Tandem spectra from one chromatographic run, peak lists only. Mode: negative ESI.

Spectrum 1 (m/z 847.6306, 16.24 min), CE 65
168.0392:100 169.0408:5 283.2570:4 284.2599:2 305.2411:6 306.2499:3

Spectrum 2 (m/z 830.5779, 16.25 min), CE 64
130.8880:5 152.9925:7 168.0390:100 169.0382:7 170.0424:4 248.9941:4 255.2265:6 279.2272:69 280.2305:12 281.2424:24 282.2464:4 283.2567:44 284.2633:10 303.2238:10 305.2350:5 306.2437:6 326.9804:4 526.9766:4

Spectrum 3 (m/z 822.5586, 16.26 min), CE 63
168.0391:100 169.0414:7 170.0441:5 204.9892:4 206.0533:4 224.0609:5 255.2321:16 270.9755:4 279.2270:60 280.2290:20 281.1971:4 281.2437:66 282.2459:21 283.2591:50 284.2606:17 303.2262:12 486.9658:5 516.9686:3

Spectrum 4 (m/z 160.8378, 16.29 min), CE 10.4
116.9932:22 117.0111:8 118.0119:11 120.9347:11 132.0260:17 143.8584:25 160.8396:100

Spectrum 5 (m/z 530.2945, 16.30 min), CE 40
168.0385:4 224.0660:7 242.0777:3 255.2272:100 256.2314:19 257.2374:2

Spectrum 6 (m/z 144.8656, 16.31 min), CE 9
116.9903:19 129.0131:16 144.8667:100

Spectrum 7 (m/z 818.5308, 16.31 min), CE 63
122.0057:3 130.9887:3 152.9924:2 168.0388:85 169.0436:4 224.0639:9 255.2281:37 256.2333:9 279.2272:100 280.2306:18 281.2440:22 282.2491:3 283.2579:32 284.2622:3 303.2291:5 305.2421:35 306.2454:8 307.2549:3

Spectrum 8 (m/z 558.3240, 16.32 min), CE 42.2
168.0382:5 224.0646:14 225.0683:3 266.9835:2 276.9857:3 277.0026:2 281.2412:9 283.2580:100 284.2212:3 284.2609:26 285.2610:2 382.9767:2

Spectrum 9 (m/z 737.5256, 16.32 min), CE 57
168.0389:100 169.0399:5 227.1933:3 255.2269:2 687.5339:3 688.5350:2

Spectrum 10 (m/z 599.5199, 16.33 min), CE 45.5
174.8566:51 176.1184:37 192.9821:40 218.9802:47 260.7738:41 278.9831:35 308.9377:32 316.9955:41 326.9796:46 328.9932:34 338.9806:34 340.9064:32 361.9512:55 376.9800:100 433.1135:37 438.9768:43 440.9761:41 522.9766:53

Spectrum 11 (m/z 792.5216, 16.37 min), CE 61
168.0385:26 224.0638:3 255.2274:68 256.2319:9 279.2275:100 280.2299:17 281.2419:57 282.2455:7 283.2602:5 356.9398:2

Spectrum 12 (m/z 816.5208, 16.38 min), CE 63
152.9909:8 168.0098:4 168.0382:71 224.0642:15 255.2281:100 256.2015:4 256.2314:21 259.2369:5 279.2273:71 280.2280:7 281.2427:22 283.2570:18 303.2269:46 304.2323:5 305.2063:10 305.2438:61 306.2429:13 307.2530:3

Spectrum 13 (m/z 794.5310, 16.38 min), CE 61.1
108.0803:3 152.9908:8 168.0387:50 224.0632:3 255.2270:87 256.2306:16 266.9810:3 279.1715:3 279.2267:47 280.2330:12 281.2425:100 282.2448:15 283.2563:11 305.2379:3 343.9676:3 388.9949:3 422.0080:3 426.9658:3

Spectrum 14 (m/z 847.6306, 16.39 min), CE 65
168.0393:100 169.0430:7 283.2589:3 305.2414:5 306.2440:3

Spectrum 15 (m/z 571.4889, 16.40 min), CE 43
108.9883:100 127.9462:56 232.9913:60 242.9768:45 249.0115:41 268.9799:52 279.2202:52 305.0151:56 314.9803:47 338.9626:65 348.9672:47 366.9717:75 403.9621:55 404.9705:44 426.9742:54 444.9977:53 474.9865:43 497.2955:46

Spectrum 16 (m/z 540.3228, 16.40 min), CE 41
128.9911:3 130.9852:4 168.0389:9 180.9857:3 204.9895:3 224.0615:10 255.2278:100 256.2309:19 258.9901:3 269.2462:4 315.9789:5 334.9850:4 353.0003:3 364.9756:3 378.9725:3 396.9887:3 454.9668:3 482.9811:5

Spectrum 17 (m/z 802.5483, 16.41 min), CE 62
123.1130:4 168.0393:30 206.8174:4 215.0109:4 224.0630:4 241.1901:4 241.2090:4 255.2263:71 256.2312:19 279.2271:100 280.2325:26 281.2413:63 282.2472:19 303.2287:9 304.2313:5 305.2397:10 366.9743:4 450.9721:6

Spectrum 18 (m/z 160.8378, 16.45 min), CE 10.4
118.0118:12 118.0231:8 135.0370:4 140.0824:3 142.9874:24 160.8364:100

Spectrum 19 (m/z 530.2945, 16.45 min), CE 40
152.9907:3 168.0309:2 224.0645:9 255.2278:100 256.2315:19

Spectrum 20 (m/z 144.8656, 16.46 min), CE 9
104.9873:6 129.0937:11 144.8654:100

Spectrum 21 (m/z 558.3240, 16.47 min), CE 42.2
146.9836:3 152.9887:3 168.0355:3 169.0429:2 224.0645:11 242.0767:5 264.9815:3 278.9827:2 281.2427:8 283.2584:100 284.2348:3 284.2621:20 285.2629:3 340.9715:3

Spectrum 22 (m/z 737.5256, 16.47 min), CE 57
168.0392:100 169.0401:3 687.5368:4

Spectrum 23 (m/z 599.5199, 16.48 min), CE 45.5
112.9650:58 144.8667:84 177.1219:60 178.9878:67 181.9840:100 293.9762:66 326.9796:89 327.9865:70 342.9698:61 354.9996:69 364.9771:78 367.9780:61 376.9792:71 378.9752:60 380.9460:62 390.9733:72 427.0102:65 551.6617:84

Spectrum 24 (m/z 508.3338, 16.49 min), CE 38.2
152.9905:6 168.0324:8 224.0648:20 260.9883:5 265.9735:6 266.9824:6 283.2585:100 284.2595:24 314.9828:5 324.9865:5 326.9850:5 341.9695:5 362.9843:5 364.9767:8 370.9807:5 442.9958:5 468.9724:5 490.9672:11

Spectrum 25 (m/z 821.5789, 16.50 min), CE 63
151.9505:2 152.9868:3 168.0389:100 169.0419:7 224.0489:3 224.0638:3 255.2241:7 279.2274:48 280.2299:23 281.2426:27 282.2220:3 282.2465:4 283.2590:32 284.2617:12 306.2402:3 307.2625:2 325.2813:3 772.6322:3

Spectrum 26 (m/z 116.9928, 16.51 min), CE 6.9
100.9241:4 101.9200:6 116.9930:100

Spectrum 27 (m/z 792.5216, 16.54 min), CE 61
152.9949:2 168.0380:25 224.0630:5 253.2150:2 255.2278:50 256.2312:15 279.2274:100 280.2302:21 281.2413:51 282.2440:8 283.2337:2

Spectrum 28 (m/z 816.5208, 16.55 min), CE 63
146.8633:4 152.9905:5 168.0389:62 169.0361:3 224.0639:12 255.2277:100 256.2337:8 259.2381:8 279.2270:75 280.2307:9 281.2419:13 282.2452:5 283.2586:12 303.2248:28 304.2310:5 305.1800:3 305.2411:51 306.2454:10

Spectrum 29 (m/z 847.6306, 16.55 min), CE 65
168.0390:100 169.0433:6 283.2577:3 305.2392:3

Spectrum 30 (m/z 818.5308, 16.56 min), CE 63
168.0389:100 224.0650:11 255.2266:36 256.2294:7 257.2339:3 259.2314:3 279.1792:3 279.2270:92 280.2311:17 281.2441:34 283.2196:3 283.2570:24 284.2641:4 303.2287:8 305.2414:40 306.2426:11 307.2584:3 340.9661:3

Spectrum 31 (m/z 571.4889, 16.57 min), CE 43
118.9895:62 183.9869:75 224.9926:51 229.9339:59 254.9820:100 324.9884:67 326.9827:61 346.9691:62 357.9595:73 359.9729:63 366.9687:57 376.9693:52 388.9587:74 390.9612:60 402.9770:83 413.9783:75 426.9738:56 455.0076:51

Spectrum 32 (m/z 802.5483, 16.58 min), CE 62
152.9916:5 168.0388:40 224.0642:7 255.2278:62 256.1857:4 256.2339:10 270.9756:4 279.1708:3 279.2275:100 280.2312:21 281.1981:6 281.2416:55 282.2462:15 303.2244:8 379.9760:3 416.9567:3 424.9651:3 588.9432:4

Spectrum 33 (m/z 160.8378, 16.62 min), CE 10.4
102.9985:2 108.0168:5 116.9249:8 121.0048:13 142.9910:15 160.8372:100

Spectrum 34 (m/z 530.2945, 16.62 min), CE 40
152.9918:3 168.0364:3 224.0638:8 255.2273:100 256.2304:20

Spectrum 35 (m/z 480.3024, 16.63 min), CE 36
152.9913:6 168.0396:7 216.9865:3 224.0631:4 255.2275:100 256.2284:15 266.9799:4 269.9831:2 278.9890:3 280.9953:3 318.9712:3 352.9771:3 390.9744:3 402.9827:2 440.9645:2

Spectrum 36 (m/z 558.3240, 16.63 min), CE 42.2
152.9919:5 168.0395:4 180.9856:2 224.0636:14 242.0741:3 247.9790:2 281.2424:11 282.2464:3 283.2581:100 284.2606:19 326.9840:2 332.9704:3 346.9778:2 381.9457:3

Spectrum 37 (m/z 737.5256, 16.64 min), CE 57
148.9818:3 168.0387:100 169.0421:5 248.9808:2 255.2300:2 279.2311:2 688.5301:3

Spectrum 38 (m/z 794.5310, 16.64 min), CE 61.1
123.8935:3 168.0391:61 169.0435:7 224.0649:9 253.2113:5 255.2265:64 256.2307:19 279.1757:5 279.2274:63 280.2309:26 281.2425:100 282.2473:29 283.2554:11 368.9650:3 400.9760:5 432.9760:3 494.9536:3 512.9700:3

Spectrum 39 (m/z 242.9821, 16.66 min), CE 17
128.9880:16 142.9209:6 146.9827:7 156.9840:8 166.9899:14 176.9915:7 178.9881:15 180.9427:7 180.9829:20 202.9761:11 204.9865:24 216.9842:16 222.9460:6 222.9952:8 223.9826:6 224.9645:8 225.0061:7 242.9797:100

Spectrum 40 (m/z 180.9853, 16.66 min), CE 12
100.9206:11 104.9830:12 113.0021:25 114.9938:9 116.9919:91 125.9872:15 132.9859:10 133.8972:16 141.8608:10 143.8341:11 143.8578:20 154.9702:10 154.9906:33 160.9606:14 160.9755:14 161.0001:12 165.8929:13 180.9854:100

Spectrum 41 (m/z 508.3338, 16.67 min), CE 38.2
152.9943:4 168.0395:11 224.0637:7 258.9959:4 272.9886:3 278.9807:4 283.2578:100 284.2619:27 286.2667:4 290.9820:4 314.9785:4 324.9806:3 350.9789:4 352.9752:4 364.9783:4 402.9669:3 450.9743:4 490.9690:4

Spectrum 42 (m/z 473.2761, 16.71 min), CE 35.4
118.9894:1 192.9868:2 205.1536:14 240.9726:1 279.2281:1 298.9862:1 304.9773:1 314.9329:2 328.9790:2 330.9724:1 337.0031:2 345.9517:1 352.9749:1 354.9888:1 376.9667:2 385.9929:1 457.2391:4 473.2751:100

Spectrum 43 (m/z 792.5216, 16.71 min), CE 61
142.9211:2 168.0097:2 168.0388:44 169.0405:2 192.9795:2 224.0628:5 226.9820:2 255.2277:87 256.2286:8 279.1732:4 279.2263:100 280.2309:23 281.1909:2 281.2425:61 282.2454:7 308.9865:2 502.9799:2

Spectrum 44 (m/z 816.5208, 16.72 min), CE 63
152.9921:6 168.0384:73 224.0634:17 231.2088:4 255.2279:100 256.2297:25 259.2355:4 279.2274:97 281.2159:6 281.2439:14 282.2458:6 283.2577:14 297.1464:5 303.2278:48 304.2280:7 305.2418:66 306.2457:9 340.9775:5

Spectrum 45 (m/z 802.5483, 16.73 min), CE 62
127.0703:4 134.9838:4 168.0390:25 224.0647:12 242.9718:3 253.0055:3 255.2280:76 256.2290:12 279.2271:100 280.2310:18 281.1940:6 281.2424:63 282.2474:8 303.2290:6 311.1500:3 378.9759:3 463.9789:3 500.9772:3

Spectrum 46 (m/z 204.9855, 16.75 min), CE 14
116.9936:61 125.8702:48 126.9272:33 127.8663:30 128.9899:24 142.9887:70 154.9874:29 158.9938:26 160.8238:30 162.9940:70 166.9755:27 166.9886:35 170.8596:33 177.9849:27 180.9849:26 186.9943:32 190.8552:29 204.9843:100

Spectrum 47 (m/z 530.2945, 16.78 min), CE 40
152.9916:2 168.0400:5 224.0649:7 255.2279:100 256.2310:15

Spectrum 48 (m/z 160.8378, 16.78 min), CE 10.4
100.9171:10 116.9253:87 118.0269:9 118.9037:53 118.9210:69 118.9649:65 119.0087:22 126.9270:45 142.9869:82 160.8375:100

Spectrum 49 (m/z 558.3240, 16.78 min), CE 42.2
152.9889:4 168.0383:7 224.0643:14 242.0699:2 281.2419:9 282.2446:4 283.2569:100 284.2624:25 285.2649:2 416.9706:2

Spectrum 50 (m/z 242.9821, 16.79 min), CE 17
116.9912:14 128.9915:18 158.9879:12 162.8357:14 166.9901:20 178.9899:21 180.9866:80 185.0122:18 194.9839:42 198.0060:11 202.9787:12 204.9863:44 215.0006:17 216.9697:23 216.9847:16 222.9781:12 224.9935:29 242.9796:100

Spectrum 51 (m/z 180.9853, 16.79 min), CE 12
102.9468:49 102.9631:10 114.9995:5 116.9918:85 128.9920:27 130.9635:46 130.9919:35 132.9879:12 136.9236:33 138.8660:27 142.9742:53 143.8625:49 148.8967:13 149.8943:17 162.9983:100 163.0378:6

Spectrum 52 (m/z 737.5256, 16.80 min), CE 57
168.0389:100 169.0426:3 688.5366:2

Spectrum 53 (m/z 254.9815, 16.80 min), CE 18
104.9953:20 128.9926:17 129.9895:14 154.9878:18 170.9855:21 172.9945:13 186.9966:16 192.9785:17 200.9783:16 201.8267:25 213.0101:16 216.9840:21 219.8368:23 221.8345:28 228.9874:25 234.9792:24 234.9962:23 254.9790:100

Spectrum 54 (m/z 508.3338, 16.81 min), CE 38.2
118.9908:3 152.9926:2 168.0386:7 224.0611:7 242.0691:3 266.9752:2 278.9845:2 283.2579:100 284.2608:21 304.9833:2 402.9664:3 428.9836:3 440.9912:3

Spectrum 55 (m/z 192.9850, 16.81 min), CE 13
158.8427:12 160.8380:100

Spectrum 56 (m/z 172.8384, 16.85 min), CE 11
116.9225:40 117.9098:21 130.9599:16 133.0004:22 139.8617:50 140.8630:16 141.8649:21 141.9290:22 142.9206:16 146.9570:5 154.9911:43 155.0086:79 172.8389:100

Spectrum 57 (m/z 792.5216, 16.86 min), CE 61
152.9915:2 168.0390:19 194.0356:2 224.0645:17 253.2032:2 255.2272:60 256.2304:14 279.2265:100 280.2309:24 281.1811:3 281.2430:49 282.2476:10

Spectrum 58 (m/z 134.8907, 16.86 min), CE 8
100.9066:2 100.9276:6 101.1081:4 101.9168:4 101.9270:7 134.8901:100

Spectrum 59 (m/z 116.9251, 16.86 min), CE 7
100.0199:3 100.1107:5 100.1281:4 100.9226:26 101.9164:11 116.9254:100

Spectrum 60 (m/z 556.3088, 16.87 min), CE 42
152.9917:4 168.0383:6 224.0636:13 225.0665:2 242.0752:4 279.2263:9 280.2305:3 281.1927:2 281.2426:43 282.2459:8 283.2588:100 284.2613:21

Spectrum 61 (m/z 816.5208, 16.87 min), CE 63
116.9243:6 130.9964:3 168.0379:39 169.0415:3 224.0636:11 244.9946:3 255.2273:100 256.2312:17 259.2357:6 279.2268:56 280.2296:4 281.2419:19 283.2538:12 303.2289:31 304.2246:5 305.2428:60 306.2144:4 306.2335:4

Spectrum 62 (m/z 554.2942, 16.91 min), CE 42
152.9919:10 168.0392:10 224.0631:21 242.0715:4 269.2432:7 279.2267:94 280.2298:19 281.2430:100 282.2448:19 283.2592:79

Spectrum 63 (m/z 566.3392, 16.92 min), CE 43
152.9909:5 168.0394:7 224.0639:14 242.0760:3 281.2419:36 282.2460:13 283.2580:100 284.2618:20

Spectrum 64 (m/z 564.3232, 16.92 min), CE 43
152.9928:7 168.0080:2 168.0382:13 224.0645:23 242.0769:11 279.2274:79 280.2287:18 281.2425:100 282.2463:26 283.2582:92

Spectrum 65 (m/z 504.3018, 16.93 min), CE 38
152.9900:16 168.0392:27 194.0514:4 220.9794:3 224.0322:3 224.0651:23 225.0666:4 227.1947:4 242.0735:7 279.1793:4 279.2266:100 280.2314:22 281.2422:90 282.2449:25 283.2575:75 328.9730:3 366.0770:3 422.9683:3

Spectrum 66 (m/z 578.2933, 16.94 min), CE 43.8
109.9723:6 122.9772:6 134.9694:6 152.9911:32 168.0401:43 224.0636:73 225.0708:10 242.0755:30 259.2200:7 259.2364:13 287.2304:6 303.1927:13 303.2253:100 304.2313:18 305.2419:86 306.2433:17 308.9929:6 316.9221:7

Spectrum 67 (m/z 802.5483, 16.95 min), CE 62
102.9514:24 168.0388:54 177.0113:13 212.8712:12 224.0639:19 224.9881:14 242.2117:12 255.2272:97 256.2328:21 279.2266:100 280.2291:55 281.2427:66 282.2488:11 303.2220:16 305.2463:13 320.0084:13 405.9807:13 536.9746:11

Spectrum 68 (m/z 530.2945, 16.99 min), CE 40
152.9914:3 168.0391:3 224.0647:6 255.2279:100 256.2319:17

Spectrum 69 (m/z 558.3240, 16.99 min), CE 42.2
152.9855:2 168.0391:4 224.0653:13 242.0744:4 281.2415:10 282.2462:4 283.2588:100 284.2237:2 284.2613:26 285.2620:2

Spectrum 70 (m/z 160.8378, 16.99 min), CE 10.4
100.9213:26 116.9173:12 117.9242:18 118.0266:12 125.8641:4 143.8577:46 143.9169:22 160.8397:100

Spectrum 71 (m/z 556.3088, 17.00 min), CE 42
152.9923:7 168.0383:6 224.0645:13 242.0750:3 279.2272:13 280.2308:4 281.2436:63 282.2462:12 283.2591:100 284.2618:19

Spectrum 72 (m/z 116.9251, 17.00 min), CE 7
100.9231:89 116.9239:100

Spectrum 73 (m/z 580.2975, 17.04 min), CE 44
152.9877:18 153.9959:5 154.8849:4 154.9910:5 166.9580:6 168.0395:11 169.1220:6 205.1974:7 224.0603:18 242.0754:14 259.2232:5 279.0013:5 303.2286:14 305.2414:100 306.2152:9 306.2474:24 307.2591:9 372.9801:5

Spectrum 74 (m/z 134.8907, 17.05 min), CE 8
100.9136:4 100.9243:20 134.8906:100

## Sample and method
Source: Homo sapiens
Acquired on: Agilent 6550 QTOF
Study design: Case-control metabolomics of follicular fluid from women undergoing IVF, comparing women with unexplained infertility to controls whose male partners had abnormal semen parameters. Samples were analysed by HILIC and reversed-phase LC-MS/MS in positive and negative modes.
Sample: clinical group: unexplained infertility; material: follicular fluid; method: RPLC negative mode; fertility status: UI; sample source: Follicular fluid
Dataset: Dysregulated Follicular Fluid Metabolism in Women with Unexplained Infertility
